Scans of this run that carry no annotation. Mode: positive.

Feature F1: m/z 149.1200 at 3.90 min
strong (>30%): 59.049 73.065 121.028 132.004
medium (5-30%): 84.960 89.940 93.033 104.009 105.033 113.940 122.019 130.966
weak (<5%): 65.038 72.937 74.068 80.993 87.044 93.070 96.033 105.963 107.950 112.955 113.964 121.064 122.032 131.049 131.929 131.951

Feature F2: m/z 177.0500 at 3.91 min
strong (>30%): 149.023
medium (5-30%): 96.961 113.963 114.971 117.935 128.951 135.945 150.027
weak (<5%): 55.935 59.049 70.958 72.937 75.026 81.033 88.968 89.940 97.968 106.992 107.951 118.032 120.081 130.979 141.935 141.958 158.003 158.961 159.080 159.945

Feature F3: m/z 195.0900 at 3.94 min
strong (>30%): 81.033 109.028 163.075
medium (5-30%): 89.059 107.049 109.959 113.940 113.964 125.964 126.972 135.044 141.055 154.967 163.039 177.091 177.163
weak (<5%): 59.049 84.937 85.945 99.044 108.961 121.064 127.039 131.951 153.949 161.095 167.070 177.055

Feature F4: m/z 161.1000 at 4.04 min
strong (>30%): 75.026 84.960 113.964 118.032 133.065
medium (5-30%): 56.942 92.053 97.969 98.962 99.969 101.060 114.965 117.070 117.980 125.986
weak (<5%): 72.937 74.042 76.026 105.070 114.956 115.964 119.086 119.957 131.049 133.101 134.068 136.042 141.959

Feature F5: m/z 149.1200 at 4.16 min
strong (>30%): 59.049 73.065 121.028 132.003
medium (5-30%): 84.960 89.940 104.009 105.033 113.940 122.019 130.966 131.049
weak (<5%): 65.038 72.937 74.068 80.992 87.044 93.033 93.070 96.033 99.003 105.963 111.043 112.956 113.963 121.064 122.031 131.930

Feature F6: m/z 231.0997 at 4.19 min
strong (>30%): 96.961 128.950 171.065 175.039 199.060 231.101
medium (5-30%): 55.934 72.937 101.059 107.950 109.101 111.044 113.963 114.971 117.934 125.059 153.018 153.054 158.961 169.050 200.064 213.923

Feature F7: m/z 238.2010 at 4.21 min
strong (>30%): 59.049 105.033 163.075
medium (5-30%): 91.054 149.061 191.055 192.874 193.048 221.045
weak (<5%): 67.892 132.148

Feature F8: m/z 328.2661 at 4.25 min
strong (>30%): 75.026 98.984
medium (5-30%): 117.073 286.220
weak (<5%): 88.879 93.036 114.037 140.983 157.083 181.050 218.869 236.984 241.288 264.873

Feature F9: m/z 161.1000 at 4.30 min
strong (>30%): 75.026 84.960 113.964 118.032 133.065
medium (5-30%): 56.942 72.937 74.042 92.052 97.969 98.961 99.969 101.060 114.956 114.966 116.972 117.070 117.980 125.986 141.958
weak (<5%): 57.935 115.963 119.085 127.979 129.054 131.049 134.068 136.042

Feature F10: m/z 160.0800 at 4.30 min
strong (>30%): 113.964
medium (5-30%): 56.942 72.937 75.026 92.052 97.969 118.032 127.979 133.065 141.959
weak (<5%): 55.935 74.042 74.953 81.033 90.947 95.085 96.961 101.060 114.965 117.070 128.951 131.974 136.042

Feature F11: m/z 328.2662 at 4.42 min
strong (>30%): 75.026 98.984
medium (5-30%): 170.057 286.219
weak (<5%): 93.036 117.073 140.879 276.294 285.101

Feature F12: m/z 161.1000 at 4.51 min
strong (>30%): 75.026 84.960 113.963 118.032 133.064
medium (5-30%): 56.942 72.937 92.053 97.968 98.961 99.969 101.060 114.956 114.965 115.964 117.070 117.979 125.986 136.043
weak (<5%): 74.042 105.070 116.972 119.031 119.957 127.978 133.101 141.958 143.085

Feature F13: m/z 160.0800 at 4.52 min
strong (>30%): 113.964
medium (5-30%): 56.942 72.937 75.026 92.052 97.969 118.032 127.979 133.065 141.959
weak (<5%): 55.935 74.042 81.033 90.948 95.085 96.961 101.060 114.965 117.070 117.935 128.951 131.974 136.043

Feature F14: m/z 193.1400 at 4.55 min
strong (>30%): 59.049
medium (5-30%): 107.959 133.065 135.044 151.950 161.059
weak (<5%): 57.033 60.053 75.044 80.055 105.070 108.961 119.049 133.101 137.096 151.980 157.966 175.027 175.111 191.145

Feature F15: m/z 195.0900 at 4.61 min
strong (>30%): 81.033 109.028 163.075
medium (5-30%): 89.060 108.961 109.959 113.940 113.964 126.972 127.039 135.044 141.055 154.967 163.038 167.070 177.091
weak (<5%): 71.049 75.044 82.037 83.930 85.945 113.059 121.065 125.964 131.951 133.086 153.949 177.055

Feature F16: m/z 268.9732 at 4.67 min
strong (>30%): 177.091 195.101
medium (5-30%): 93.893 178.095 196.105 216.040

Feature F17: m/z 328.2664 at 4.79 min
strong (>30%): 75.026 98.984
medium (5-30%): 93.036 286.220
weak (<5%): 76.963 84.959 117.073 159.956 224.985 246.862 264.873 304.229

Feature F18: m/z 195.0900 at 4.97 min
strong (>30%): 81.033 109.028
medium (5-30%): 89.060 109.959 113.059 113.940 113.963 141.055 151.075 154.966 163.039 163.075 165.091 177.091
weak (<5%): 69.033 71.049 82.037 83.930 85.028 92.966 99.044 108.962 125.964 126.972 127.039 135.044 153.948 177.055

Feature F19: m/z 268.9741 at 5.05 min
strong (>30%): 177.091 195.102
medium (5-30%): 73.028 153.810 196.106 198.215

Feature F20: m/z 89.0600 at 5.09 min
strong (>30%): 56.965 61.029 70.065 72.044 72.081
medium (5-30%): 89.060

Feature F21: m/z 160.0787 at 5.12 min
strong (>30%): 113.964
medium (5-30%): 56.942 72.937 75.026 92.052 97.969 118.032 127.979 133.065 141.958
weak (<5%): 55.934 74.042 74.953 81.033 85.028 90.947 95.085 96.961 101.060 114.966 117.070 128.950 129.020 131.974 136.042 137.060

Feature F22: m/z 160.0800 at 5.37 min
strong (>30%): 113.963
medium (5-30%): 56.942 72.937 75.026 92.052 97.969 118.032 127.979 133.065 141.958
weak (<5%): 55.935 74.042 74.952 81.033 90.947 93.036 95.085 96.961 101.059 114.965 117.070 128.951 129.020 131.974 136.042

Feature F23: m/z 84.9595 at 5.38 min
strong (>30%): 56.965 67.054 84.960
medium (5-30%): 67.017 80.006

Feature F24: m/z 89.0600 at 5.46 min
strong (>30%): 56.965 61.028 70.065 72.044
medium (5-30%): 72.081 89.060

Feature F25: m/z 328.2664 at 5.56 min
strong (>30%): 75.026 98.984
medium (5-30%): 117.073 286.221
weak (<5%): 170.798 224.165 248.086

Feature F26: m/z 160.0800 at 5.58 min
strong (>30%): 113.964
medium (5-30%): 56.943 72.937 75.026 92.053 97.969 118.032 127.979 133.065 141.959
weak (<5%): 55.935 74.042 74.953 81.034 90.948 95.085 96.961 101.059 114.965 117.070 128.951 131.974 136.042

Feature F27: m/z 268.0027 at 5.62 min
strong (>30%): 177.091 195.101
medium (5-30%): 98.984 151.075 163.075 192.995 198.118 236.985
weak (<5%): 52.938 169.114 234.770

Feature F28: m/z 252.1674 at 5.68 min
strong (>30%): 120.057 149.023
medium (5-30%): 59.049 98.984 101.059 105.033 113.964 121.060 152.047 163.075 182.972 194.941 195.050 212.037
weak (<5%): 133.916

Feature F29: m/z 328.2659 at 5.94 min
strong (>30%): 75.026 98.984
medium (5-30%): 117.073 246.862
weak (<5%): 71.036 74.096 81.113 208.883 268.204 284.858 287.221

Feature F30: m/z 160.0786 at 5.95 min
strong (>30%): 113.963 118.032
medium (5-30%): 56.942 72.937 75.026 92.052 97.969 127.979 133.065 141.958
weak (<5%): 55.934 74.042 81.033 90.948 93.036 95.085 96.961 101.059 114.965 117.070 119.957 128.950 131.974 136.042

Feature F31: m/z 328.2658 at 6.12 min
strong (>30%): 75.026 98.984
medium (5-30%): 117.073 286.219
weak (<5%): 76.025 93.036 213.034 218.869 304.231

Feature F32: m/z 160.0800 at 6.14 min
strong (>30%): 113.964 118.032
medium (5-30%): 56.942 72.937 75.026 92.052 97.969 127.979 133.065 136.042 141.958
weak (<5%): 55.935 74.042 81.033 90.947 93.036 95.085 96.961 101.059 114.092 114.965 117.070 128.951 131.974

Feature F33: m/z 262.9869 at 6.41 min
strong (>30%): 191.034
medium (5-30%): 75.026 188.211 245.082

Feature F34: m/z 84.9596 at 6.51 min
strong (>30%): 56.965 67.016 67.054 84.959

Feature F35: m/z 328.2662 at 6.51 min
strong (>30%): 75.026 98.984
medium (5-30%): 117.073 286.219
weak (<5%): 58.981 75.921 83.958 93.037 125.958 190.873 246.863 273.316 303.139 304.231

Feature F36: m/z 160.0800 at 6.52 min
strong (>30%): 113.964 118.032
medium (5-30%): 56.942 72.937 74.042 75.026 92.052 97.969 127.979 133.065 136.042 141.958
weak (<5%): 55.934 74.953 81.034 89.041 90.948 93.037 95.085 96.961 101.059 114.965 117.070 119.032 128.951 131.049 131.974

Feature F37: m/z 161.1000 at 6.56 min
strong (>30%): 75.026 84.960 92.052 113.964 118.032 133.065
medium (5-30%): 72.937 74.042 76.025 97.969 98.961 99.969 101.060 114.956 114.965 115.964 117.069 117.980 119.031 125.986
weak (<5%): 93.036 93.052 94.049 105.070 119.957 129.055 136.042 141.959

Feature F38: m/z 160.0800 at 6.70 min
strong (>30%): 75.026 113.964 118.032
medium (5-30%): 56.943 72.937 74.042 92.053 97.969 127.979 133.065 136.043 141.958
weak (<5%): 55.935 76.026 81.033 90.948 93.037 95.086 96.961 101.059 105.070 114.966 117.071 117.960 118.943 128.951 131.974 160.079

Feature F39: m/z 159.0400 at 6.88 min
strong (>30%): 75.026 113.964 118.032
medium (5-30%): 55.935 56.942 72.937 74.042 81.033 89.940 92.052 96.961 97.969 117.935 117.959 127.979 128.950 135.945 136.042 141.958 149.059
weak (<5%): 56.965 70.958 90.947 93.036 95.085 107.950 114.972 131.974

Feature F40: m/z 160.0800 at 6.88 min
strong (>30%): 75.026 92.052 113.964 118.032
medium (5-30%): 56.942 72.937 74.042 97.969 127.979 133.065 136.042 141.959
weak (<5%): 55.935 81.033 90.948 93.036 93.052 95.085 96.961 101.060 114.965 117.070 117.959 119.031 119.957 128.950 131.974 149.060

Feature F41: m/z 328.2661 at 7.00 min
strong (>30%): 75.026 98.984
medium (5-30%): 93.036 117.073 286.219
weak (<5%): 70.976 89.041 136.891 149.060 153.020 242.229 246.863 304.229

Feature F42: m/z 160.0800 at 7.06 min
strong (>30%): 75.026 92.052 113.963 118.032
medium (5-30%): 56.942 72.937 74.042 97.969 127.979 133.065 136.042 141.959
weak (<5%): 55.935 74.953 81.033 89.041 93.036 95.086 96.961 101.060 114.965 117.070 117.959 128.950 131.974 143.085

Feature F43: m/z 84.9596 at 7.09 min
strong (>30%): 56.965 67.017 67.054 80.041 84.960

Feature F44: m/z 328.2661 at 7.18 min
strong (>30%): 75.026 98.984
medium (5-30%): 93.037 117.073 246.862 286.219
weak (<5%): 136.930 136.961 186.220 218.867

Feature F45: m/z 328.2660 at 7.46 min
strong (>30%): 75.026 98.984
medium (5-30%): 93.036 117.073 286.219
weak (<5%): 76.026 167.070 175.075 177.054 192.127 246.863 304.233

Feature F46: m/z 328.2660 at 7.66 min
strong (>30%): 75.026 98.984
medium (5-30%): 93.036 117.073 181.049 286.220
weak (<5%): 113.859 195.216 277.118

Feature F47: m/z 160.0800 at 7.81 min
strong (>30%): 75.026 92.052 113.964 118.032
medium (5-30%): 72.937 74.042 97.969 133.064 136.042 141.958
weak (<5%): 56.942 76.026 81.033 89.041 90.947 93.037 95.085 96.961 101.060 105.070 117.072 117.935 117.959 119.957 127.979 128.950 160.079

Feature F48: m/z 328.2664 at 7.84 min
strong (>30%): 75.026 98.984
medium (5-30%): 93.037 117.073 286.218
weak (<5%): 178.050 181.049 226.827 304.228

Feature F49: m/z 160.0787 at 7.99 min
strong (>30%): 75.026 92.052 113.964 118.032
medium (5-30%): 72.937 74.042 93.037 97.969 133.065 136.042 141.959
weak (<5%): 55.935 56.942 76.025 76.933 81.033 89.042 93.052 95.085 96.961 101.060 107.053 117.071 117.959 119.032 119.957 127.979 160.079

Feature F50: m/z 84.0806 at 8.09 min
strong (>30%): 84.081
medium (5-30%): 56.050

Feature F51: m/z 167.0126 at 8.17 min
strong (>30%): 84.960
medium (5-30%): 59.049 73.065 126.972 142.967 149.023
weak (<5%): 79.054 81.070 84.938 85.945 89.059 93.070 105.963 107.049 107.086 108.961 109.065 111.020 121.101 124.956 125.964 125.986 126.955 131.085 135.044 139.075 149.045 149.096

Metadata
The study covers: Bacteria, Fungi
Acquired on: Q Exactive Plus
Preparation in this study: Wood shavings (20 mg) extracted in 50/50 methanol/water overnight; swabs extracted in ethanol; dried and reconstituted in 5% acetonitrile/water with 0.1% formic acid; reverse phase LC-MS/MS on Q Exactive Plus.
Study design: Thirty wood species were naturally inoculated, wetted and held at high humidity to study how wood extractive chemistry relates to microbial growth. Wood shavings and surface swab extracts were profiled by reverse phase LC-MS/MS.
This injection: extract: 50% methanol soak; material: wood shavings extract; method: reverse phase LC-MS/MS, Q Exactive Plus
Title: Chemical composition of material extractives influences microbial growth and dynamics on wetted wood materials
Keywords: metabolomics, built environment, wood
Accession: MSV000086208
